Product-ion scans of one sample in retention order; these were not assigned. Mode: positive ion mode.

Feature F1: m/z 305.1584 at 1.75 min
Large: 205.094 248.171 269.034 305.157 | Small: 195.980 217.010 217.080 229.013 303.210

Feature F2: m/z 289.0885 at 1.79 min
Large: 231.098 289.091 | Small: 131.050 200.017 208.983 228.268 242.991 243.121 249.064 271.240

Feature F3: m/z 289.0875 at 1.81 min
Large: 206.981 289.088 | Small: 107.068 124.084 156.978 165.100 251.124 255.090 271.124 273.088

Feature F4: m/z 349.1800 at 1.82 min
Large: 186.075 195.127 249.089 261.152 290.179 296.085 306.961 307.131 327.168 347.188

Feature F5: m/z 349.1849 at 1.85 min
Large: 217.086 275.117 349.187 | Small: 97.103 185.081 186.071 203.011 211.078 293.107 327.158

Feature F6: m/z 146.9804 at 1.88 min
Large: 123.964 146.980 | Small: 105.947

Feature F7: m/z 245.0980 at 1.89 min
Large: 113.972 221.060 226.212 245.100 | Small: 163.110 183.103 185.079 209.116

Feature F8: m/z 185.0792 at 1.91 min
Large: 97.973 119.973 139.076 142.958 144.000 153.056 161.971 185.078 | Small: 143.956

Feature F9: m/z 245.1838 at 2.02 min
Large: 86.095 103.071 186.008 228.163 233.053 | Small: 211.145

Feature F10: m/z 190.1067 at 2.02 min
Large: 97.998 105.966 118.083 144.102 149.054 171.093 172.104 190.104 | Small: 165.092 185.967

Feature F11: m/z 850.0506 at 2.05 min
Large: 808.000 809.004 850.042 | Small: 245.931 276.966 299.922 360.079 583.984 655.957 675.987

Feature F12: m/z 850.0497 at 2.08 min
Large: 675.972 807.998 808.993 850.044 | Small: 254.903 339.938 381.940 471.949 564.004 810.004

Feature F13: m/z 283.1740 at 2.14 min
Large: 133.083 177.112 239.146 267.189 283.171 | Small: 107.074 195.136 196.127 223.088 276.214

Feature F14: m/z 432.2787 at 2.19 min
Large: 177.113 204.888 277.212 302.130 303.145 415.257 416.251 432.276 | Small: 231.173 393.306

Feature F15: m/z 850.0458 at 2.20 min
Large: 808.002 808.999 850.039 | Small: 228.915 329.970 543.960 563.963 583.971 675.970 676.986

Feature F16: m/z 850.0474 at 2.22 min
Large: 807.997 850.050 | Small: 209.942 245.944 523.966 543.943 563.962 635.969 675.987 809.012

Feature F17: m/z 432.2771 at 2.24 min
Large: 133.084 185.087 231.169 302.133 415.257 432.279 | Small: 185.052 235.168 284.124 331.220

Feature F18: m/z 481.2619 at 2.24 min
Large: 185.080 209.079 227.091 481.260 | Small: 115.039 204.081 208.074 281.107 311.108 317.121

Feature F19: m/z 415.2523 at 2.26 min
Large: 133.086 415.252 | Small: 90.062 103.040 212.069 229.053 265.159 315.232 327.203 328.201

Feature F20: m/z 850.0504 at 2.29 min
Large: 675.990 807.999 809.002 850.046 | Small: 317.936 318.999 342.917 391.930 563.953 583.972

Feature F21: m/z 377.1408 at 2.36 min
Large: 377.140 | Small: 112.087 173.079 175.108 185.092 210.079 222.109 230.045 234.091 331.149

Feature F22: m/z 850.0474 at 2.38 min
Large: 675.991 808.000 809.006 850.051 | Small: 245.935 339.938 523.965 544.963 563.963 810.006

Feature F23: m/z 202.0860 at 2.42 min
Large: 120.086 124.074 156.971 183.102 184.073 200.200 202.087 | Small: 184.133

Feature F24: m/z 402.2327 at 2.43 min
Large: 103.040 133.085 191.090 339.203 367.189 385.205 402.231 | Small: 235.097 272.125 386.214

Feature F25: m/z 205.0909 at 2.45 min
Large: 183.076 205.090 | Small: 174.014

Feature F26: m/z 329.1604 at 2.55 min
Large: 107.050 149.057 149.095 173.059 174.063 213.088 228.170 231.100 269.136 275.128

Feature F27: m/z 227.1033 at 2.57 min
Large: 152.059 205.091 227.104 | Small: 133.100 139.109 170.058 181.034 191.144 191.186 197.058

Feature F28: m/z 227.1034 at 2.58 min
Large: 122.110 129.092 139.113 149.058 153.098 163.112 173.129 183.081 204.965 205.088

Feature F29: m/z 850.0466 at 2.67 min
Large: 808.002 850.048 | Small: 228.911 319.931 328.965 360.952 563.977 675.985 808.983 809.020

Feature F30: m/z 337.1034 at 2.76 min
Large: 337.100 | Small: 100.021 125.107 177.057 180.089 219.102 271.054 283.043 321.124 335.166

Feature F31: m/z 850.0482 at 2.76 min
Large: 807.998 850.049 | Small: 543.949 563.961 583.957 619.065 635.961 656.983 675.977 808.996

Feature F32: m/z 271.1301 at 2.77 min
Large: 83.051 116.067 207.059 227.094 233.069 235.109 249.114 254.207 271.133 | Small: 269.138

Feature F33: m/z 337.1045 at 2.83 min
Large: 337.107 | Small: 95.085 143.115 146.026 177.102 195.120 201.103 308.183 335.184 335.213

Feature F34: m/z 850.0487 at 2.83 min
Large: 808.000 808.992 850.044 | Small: 175.987 245.938 276.061 401.966 428.217 656.978 809.035

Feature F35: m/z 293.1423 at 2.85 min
Large: 91.066 99.085 210.115 233.069 249.129 251.077 252.964 265.128 291.206 293.140

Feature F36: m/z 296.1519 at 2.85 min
Large: 89.057 122.064 147.119 177.115 181.052 213.136 227.105 236.158 237.091 255.239

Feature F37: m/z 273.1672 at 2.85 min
Large: 89.059 133.083 273.168 | Small: 85.028 103.040 128.105 161.063 164.102 238.008 239.146

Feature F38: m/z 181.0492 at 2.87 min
Large: 181.047 | Small: 82.040 116.966 141.954 153.053 153.819 159.968 171.063

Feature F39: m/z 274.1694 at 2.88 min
Large: 89.061 131.074 133.089 181.082 221.140 227.218 230.134 245.116 257.168 257.240

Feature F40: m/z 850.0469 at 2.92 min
Large: 807.997 808.994 850.044 | Small: 159.078 237.972 248.921 299.920 563.964 613.349 675.983

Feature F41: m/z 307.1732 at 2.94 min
Large: 89.063 117.096 133.087 144.080 161.014 177.113 195.127 228.122 249.151 283.174

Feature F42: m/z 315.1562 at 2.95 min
Large: 89.057 144.077 149.062 177.109 189.112 210.124 233.071 251.079 298.161 299.299

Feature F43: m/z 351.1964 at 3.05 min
Large: 133.087 135.100 166.083 177.116 221.146 249.083 293.127 335.157 340.207 349.174

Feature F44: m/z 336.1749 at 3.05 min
Large: 97.038 107.071 139.105 163.099 167.071 177.117 202.126 272.065 327.205 334.170

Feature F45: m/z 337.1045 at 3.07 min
Large: 337.103 | Small: 89.059 167.065 177.108 193.021 213.161 253.092 288.979 311.185 319.067

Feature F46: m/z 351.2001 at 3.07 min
Large: 89.061 133.083 177.108 349.196 351.200 | Small: 144.077 221.140 265.171 327.193 335.166

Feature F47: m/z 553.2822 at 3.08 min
Large: 553.280 | Small: 120.083 163.995 181.043 191.063 247.137 247.940 261.041 278.148 344.147

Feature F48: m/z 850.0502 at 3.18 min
Large: 675.985 807.998 809.003 850.058 | Small: 299.923 387.246 451.947 543.961 552.004 847.445

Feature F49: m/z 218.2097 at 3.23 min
Large: 218.214 | Small: 111.043 159.132 183.103 200.198

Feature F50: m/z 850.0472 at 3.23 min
Large: 808.000 850.043 | Small: 319.927 523.956 549.164 583.964 655.983 809.009 847.438 848.461

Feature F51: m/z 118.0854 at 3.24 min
Large: 118.086

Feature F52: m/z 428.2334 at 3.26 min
Large: 89.059 107.067 124.084 133.086 169.087 177.119 186.121 205.048 236.143 239.153

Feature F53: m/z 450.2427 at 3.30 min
Large: 89.056 133.087 176.117 177.108 196.138 265.164 277.095 287.139 371.223 433.264

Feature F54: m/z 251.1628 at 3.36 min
Large: 251.160 | Small: 102.090 126.109 133.973 191.005 197.019 229.991 247.223

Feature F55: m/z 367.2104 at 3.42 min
Large: 95.088 114.089 187.155 190.096 251.122 293.135 327.170 349.161 365.136 365.199

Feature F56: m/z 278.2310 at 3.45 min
Large: 278.232 | Small: 91.057 145.102 181.123 185.133 186.187 211.067 231.115 233.141 237.089

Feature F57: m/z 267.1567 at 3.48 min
Large: 131.981 160.086 166.099 177.162 219.012 251.145 267.153 | Small: 211.168 244.907 265.143

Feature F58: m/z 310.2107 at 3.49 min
Large: 250.175 251.179 310.213 | Small: 189.015 189.156 203.140 249.190 287.057 292.169 308.166

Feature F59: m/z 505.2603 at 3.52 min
Large: 505.257 | Small: 86.094 93.073 133.081 199.081 205.010 253.073 326.127 360.075 503.275

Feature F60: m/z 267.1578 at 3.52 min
Large: 267.155 | Small: 97.966 158.986 172.078 181.085 202.877 249.088

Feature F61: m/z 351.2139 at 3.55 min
Large: 129.100 186.113 192.098 195.097 219.102 230.139 263.157 328.162 349.187 351.212

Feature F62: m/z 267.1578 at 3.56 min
Large: 125.096 205.084 209.189 231.212 249.185 267.155 | Small: 215.041 249.116 249.154 250.207

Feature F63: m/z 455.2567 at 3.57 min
Large: 453.280 455.253 | Small: 97.075 111.041 133.060 205.118 258.167 395.167 435.278 440.245

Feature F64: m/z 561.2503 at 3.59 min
Large: 561.248 | Small: 91.055 95.051 123.082 133.089 227.093 239.129 278.108 295.101 308.158

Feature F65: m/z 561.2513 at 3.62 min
Large: 113.060 147.080 182.124 191.014 217.139 315.095 540.071 547.304 559.320 561.251

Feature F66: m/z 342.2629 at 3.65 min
Large: 221.149 254.061 323.222 340.277 342.259 | Small: 105.025 225.135 246.073 281.169 309.133

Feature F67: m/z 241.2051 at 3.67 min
Large: 83.084 84.080 93.066 95.087 109.067 123.114 133.099 241.204

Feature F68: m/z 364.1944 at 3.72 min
Large: 117.094 125.104 166.986 231.158 238.052 240.066 249.148 330.171 361.222 362.223

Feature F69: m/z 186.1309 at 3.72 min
Large: 119.977 163.115 167.137 181.125 186.132 | Small: 127.091 145.104 151.111 164.114 165.116

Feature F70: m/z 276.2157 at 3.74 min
Large: 99.990 108.072 226.088 232.133 233.139 256.866 258.208 259.053 259.167 276.217

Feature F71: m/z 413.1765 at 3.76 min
Large: 413.177 | Small: 98.019 114.090 125.093 170.089 191.102 193.049 209.124 341.234 354.261

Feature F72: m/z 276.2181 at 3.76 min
Large: 276.218 | Small: 87.034 87.046 157.078 177.056 189.135 197.118 210.159 228.193 247.132

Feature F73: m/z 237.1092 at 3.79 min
Large: 213.929 216.113 221.011 237.112

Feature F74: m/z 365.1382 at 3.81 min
Large: 109.025 133.079 153.130 159.116 193.129 213.046 306.237 307.142 363.224 365.141

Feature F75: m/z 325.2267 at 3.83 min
Large: 91.052 151.072 174.000 213.019 233.164 235.179 277.092 285.271 319.150 323.246

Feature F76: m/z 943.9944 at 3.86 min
Large: 131.085 219.144 493.187 943.984 | Small: 123.043 141.092 307.066 311.197 453.239 539.225

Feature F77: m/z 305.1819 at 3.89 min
Large: 96.088 99.043 245.151 283.047 305.181 | Small: 179.140 185.093 227.128 284.166 303.183

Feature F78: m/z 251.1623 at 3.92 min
Large: 251.160 | Small: 123.044 133.974 210.076 233.142 245.960

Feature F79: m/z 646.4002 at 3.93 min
Large: 101.060 124.084 129.069 133.088 167.110 211.131 215.129 237.144 629.369 646.409

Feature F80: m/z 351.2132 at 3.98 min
Large: 116.069 155.071 207.107 221.116 287.207 295.229 297.200 316.228 333.208 349.200

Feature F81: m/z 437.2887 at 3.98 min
Large: 435.262 437.283 | Small: 177.058 177.109 193.014 221.135 266.178 279.117 289.233 377.217

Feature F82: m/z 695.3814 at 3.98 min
Large: 83.049 133.087 175.084 177.134 183.121 201.129 221.117 235.149 239.169 695.382

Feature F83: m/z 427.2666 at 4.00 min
Large: 133.085 170.116 175.132 199.127 211.133 317.206 371.248 425.223 425.251 427.266

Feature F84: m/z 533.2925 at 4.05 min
Large: 124.079 133.088 159.099 177.110 226.177 250.913 283.034 283.175 307.152 533.290

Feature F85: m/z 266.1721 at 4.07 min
Large: 266.170 | Small: 149.127 162.059 199.974 218.802 249.139

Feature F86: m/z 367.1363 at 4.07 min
Large: 342.177 365.171 365.235 367.136 | Small: 186.119 199.086 235.121 278.073 301.154 306.180

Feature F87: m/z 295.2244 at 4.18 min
Large: 109.104 163.150 171.103 179.066 181.126 189.111 211.119 259.217 277.217 295.221

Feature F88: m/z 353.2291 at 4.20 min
Large: 353.228 | Small: 157.083 201.092 208.979 252.109 277.105 316.183 330.106 351.129 351.209

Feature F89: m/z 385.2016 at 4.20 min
Large: 321.206 385.203 | Small: 100.047 137.063 166.082 239.069 282.247 286.165 326.198 383.217

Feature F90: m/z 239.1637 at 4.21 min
Large: 93.071 99.079 153.133 239.160 | Small: 163.080 197.194 223.157 223.196

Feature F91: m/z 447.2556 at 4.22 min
Large: 447.256 | Small: 139.116 150.055 211.104 254.171 316.118 328.275 329.151 332.208 382.194

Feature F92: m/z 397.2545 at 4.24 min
Large: 123.044 160.119 161.060 189.050 245.113 323.214 337.206 339.225 395.242 397.259

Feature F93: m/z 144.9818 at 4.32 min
Large: 121.966 144.981 | Small: 103.957 131.961 139.977

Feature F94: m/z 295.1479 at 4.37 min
Large: 192.870 252.976 254.076 277.203 279.237 293.140 293.269 295.151 | Small: 238.115 255.217

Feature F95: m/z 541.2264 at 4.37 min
Large: 95.011 143.103 236.963 237.075 237.116 337.093 480.998 506.207 539.260 541.222

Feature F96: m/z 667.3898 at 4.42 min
Large: 667.387 | Small: 127.076 133.063 133.086 165.069 175.107 243.119 255.141 318.180 431.147

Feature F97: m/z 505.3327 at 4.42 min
Large: 503.299 505.328 | Small: 83.051 186.119 229.988 317.179 325.205 367.169 390.220 459.111

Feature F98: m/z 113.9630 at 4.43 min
Large: 108.962 113.965 | Small: 102.973

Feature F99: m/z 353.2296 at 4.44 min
Large: 88.073 123.117 164.089 170.045 235.127 295.162 334.175 334.237 351.216 353.228

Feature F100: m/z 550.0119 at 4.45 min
Large: 89.062 115.959 217.044 233.089 250.181 308.234 365.180 421.256 507.985 547.277

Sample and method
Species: Homo sapiens
Acquired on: maXis
Preparation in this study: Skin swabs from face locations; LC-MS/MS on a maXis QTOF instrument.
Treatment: Colgate facial cleanser
Material: facial skin swab
Time: day 14, 84 hours after use
Project: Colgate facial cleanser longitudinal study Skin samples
